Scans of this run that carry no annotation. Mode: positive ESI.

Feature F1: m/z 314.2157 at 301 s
314.211,999
159.070,346
172.074,260
186.095,222
188.074,174
312.232,172
162.055,163
175.062,154
184.076,124
198.088,109

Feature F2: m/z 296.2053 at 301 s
184.075,999
172.075,852
185.083,677
159.068,355
296.206,355
186.089,262
210.088,240
130.059,197
198.160,186
156.083,164

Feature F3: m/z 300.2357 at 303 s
300.232,999
298.221,313
159.069,276
172.076,168
184.077,154
186.091,93
185.081,92
173.080,60
175.062,60
160.070,44

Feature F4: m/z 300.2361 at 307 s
300.232,999
298.216,350
159.068,295
172.075,218
184.075,111
185.083,78
173.080,53
186.089,43
160.073,32
168.081,26

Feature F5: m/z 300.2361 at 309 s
300.232,999
159.069,312
298.215,289
172.075,196
184.076,107
173.083,63
186.091,40
185.081,32
160.073,31
145.049,24

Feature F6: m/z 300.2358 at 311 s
159.068,999
172.075,536
298.215,509
184.076,226
185.081,217
160.072,201
173.080,121
186.087,82
214.122,78
168.077,62

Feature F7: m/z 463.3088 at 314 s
225.054,999
279.108,999
397.112,916
339.198,874
350.741,874
281.210,832

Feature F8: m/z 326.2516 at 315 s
326.247,999
324.230,603
172.075,409
159.070,348
184.075,243
173.081,153
185.084,144
160.068,131
209.129,84
183.065,83

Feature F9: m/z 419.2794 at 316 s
419.275,999
293.135,142
307.017,136
333.984,102
190.959,99
330.904,91
203.053,88
289.014,85
305.987,82
218.976,71

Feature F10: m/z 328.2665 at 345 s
328.266,999
326.250,493
172.074,331
185.076,295
159.073,266
184.076,234
186.090,182
326.374,165
145.057,123
160.073,101

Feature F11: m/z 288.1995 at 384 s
288.196,999
286.182,568
175.063,419
186.058,368
188.070,176
184.072,174
176.059,147
117.076,99
187.071,99
160.074,93

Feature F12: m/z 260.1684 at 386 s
175.062,999
176.067,337
188.078,298
159.071,272
146.059,266
174.076,208
147.070,188
160.066,188
186.093,162
118.064,149

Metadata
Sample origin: Pseudomonas aeruginosa
MS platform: microTOF LC
Sample: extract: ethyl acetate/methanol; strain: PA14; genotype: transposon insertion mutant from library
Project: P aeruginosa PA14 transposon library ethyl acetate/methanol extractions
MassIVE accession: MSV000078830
